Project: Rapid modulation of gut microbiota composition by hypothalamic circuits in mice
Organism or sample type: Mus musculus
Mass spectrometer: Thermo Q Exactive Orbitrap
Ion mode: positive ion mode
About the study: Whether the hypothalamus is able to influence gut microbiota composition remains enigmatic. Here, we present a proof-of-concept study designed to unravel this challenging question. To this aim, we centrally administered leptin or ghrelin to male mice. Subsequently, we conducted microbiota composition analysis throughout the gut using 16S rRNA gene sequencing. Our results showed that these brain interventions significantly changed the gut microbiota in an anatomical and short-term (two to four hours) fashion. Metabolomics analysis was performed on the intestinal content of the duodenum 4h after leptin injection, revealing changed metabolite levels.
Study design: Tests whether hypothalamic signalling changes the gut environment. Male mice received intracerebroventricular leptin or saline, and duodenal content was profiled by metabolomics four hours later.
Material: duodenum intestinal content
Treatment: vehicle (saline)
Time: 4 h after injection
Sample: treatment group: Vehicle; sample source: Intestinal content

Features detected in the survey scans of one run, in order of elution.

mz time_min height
426.321 17.84 5.7e4
184.108 17.84 5.6e4
138.055 17.84 4.0e4
246.156 17.90 1.7e6
331.197 17.90 1.3e5
138.102 17.90 7.3e4
336.244 17.90 4.1e4
173.165 17.95 7.2e4
513.309 17.95 6.4e4
116.071 18.01 1.6e6
114.063 18.01 3.5e5
167.118 18.01 1.7e5
131.120 18.01 3.5e4
75.057 18.01 3.5e4
302.243 18.06 3.9e5
83.063 18.06 3.4e5
319.197 18.06 1.7e5
287.244 18.06 1.2e5
365.239 18.06 9.9e4
174.124 18.06 6.3e4
353.299 18.06 4.8e4
192.108 18.06 3.8e4
639.574 18.06 3.3e4
116.071 18.11 1.5e6
349.208 18.11 6.0e5
84.057 18.11 4.1e5
298.148 18.11 1.4e5
275.171 18.11 1.3e5
284.171 18.11 4.0e4
244.202 18.11 4.0e4
308.091 18.11 3.8e4
74.060 18.17 9.2e5
170.165 18.17 5.5e5
232.140 18.17 4.3e5
199.143 18.17 2.4e5
91.095 18.17 2.1e5
83.081 18.17 1.3e5
291.185 18.17 1.1e5
371.190 18.17 1.1e5
327.163 18.17 6.4e4
172.108 18.17 5.6e4
151.061 18.22 1.7e6
137.046 18.22 1.3e6
141.113 18.22 6.3e5
305.182 18.22 2.8e5
194.118 18.22 2.2e5
634.540 18.22 1.1e5
230.186 18.22 8.9e4
142.061 18.22 7.9e4
196.097 18.22 7.8e4
502.498 18.22 6.5e4
345.078 18.22 5.3e4
150.128 18.22 5.2e4
99.055 18.22 5.1e4
332.192 18.22 4.8e4
176.103 18.22 4.6e4
190.107 18.22 4.3e4
128.143 18.22 4.0e4
376.341 18.22 3.8e4
441.340 18.22 3.4e4
218.150 18.27 1.5e6
240.132 18.27 2.1e5
347.203 18.27 8.8e4
154.072 18.27 3.4e4
144.982 18.38 1.1e6
289.162 18.38 2.7e5
185.165 18.38 5.1e4
90.094 18.38 3.9e4
216.196 18.38 3.5e4
116.071 18.43 1.2e6
270.142 18.43 2.6e5
303.177 18.43 1.6e5
363.198 18.43 9.8e4
141.048 18.43 5.9e4
161.128 18.49 9.8e5
144.102 18.49 2.0e5
139.098 18.49 1.8e5
258.110 18.49 1.0e5
204.134 18.54 3.1e5
262.151 18.59 1.4e6
284.133 18.59 1.6e5
122.071 18.59 4.4e4
150.091 18.59 4.0e4
246.156 18.65 3.8e5
261.155 18.70 1.4e5
283.137 18.70 4.2e4
218.150 18.76 3.3e5
206.152 18.76 1.7e5
275.171 18.76 1.4e5
335.192 18.76 4.2e4
115.073 18.76 3.7e4
175.144 18.86 8.4e4
376.218 18.86 6.3e4
384.205 18.86 5.7e4
81.048 18.92 8.7e4
151.061 18.97 1.7e6
144.982 18.97 1.2e6
137.046 18.97 9.8e5
234.145 18.97 7.0e5
104.071 18.97 5.9e5
